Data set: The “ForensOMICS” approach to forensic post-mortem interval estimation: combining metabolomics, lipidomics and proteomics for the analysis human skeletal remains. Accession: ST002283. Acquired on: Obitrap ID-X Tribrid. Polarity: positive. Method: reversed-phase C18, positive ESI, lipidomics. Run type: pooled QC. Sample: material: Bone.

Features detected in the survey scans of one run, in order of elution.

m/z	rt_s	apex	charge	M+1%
584.3559	94	1.0e6	-	-
863.5350	94	9.4e5	-	-
611.0528	94	8.0e5	-	-
553.0199	94	5.8e5	-	-
599.3790	95	2.0e6	2	39
753.9721	95	1.8e6	-	-
577.3661	95	1.5e6	2	44
819.5090	95	1.5e6	1	53
555.3527	95	1.4e6	-	-
841.5221	95	1.4e6	2	85
650.3951	95	1.3e6	2	55
797.9984	95	1.2e6	-	-
533.3402	95	1.2e6	-	-
489.3143	95	1.1e6	-	-
858.6005	95	1.1e6	-	-
606.3684	95	1.0e6	2	70
716.4345	95	9.6e5	2	86
694.4210	95	9.4e5	2	75
562.3427	95	9.1e5	2	55
467.3009	95	7.6e5	-	-
511.3270	95	7.4e5	2	80
738.4470	95	7.1e5	-	-
887.6072	95	6.8e5	2	85
630.3454	95	5.8e5	-	-
445.2883	95	5.4e5	-	-
817.6425	95	5.1e5	-	-
495.7958	95	5.1e5	-	-
464.2993	96	5.6e5	-	-
855.4354	97	6.2e5	-	-
648.3795	97	5.8e5	-	-
740.4629	98	8.7e5	-	-
511.2514	98	6.1e5	-	-
537.2661	98	5.4e5	-	-
692.3715	98	5.4e5	-	-
696.4365	98	1.5e6	1	43
467.2611	98	6.7e5	-	-
495.2564	98	6.4e5	-	-
396.2243	98	6.1e5	-	-
604.3533	98	5.4e5	-	-
608.3394	98	5.3e5	1	63
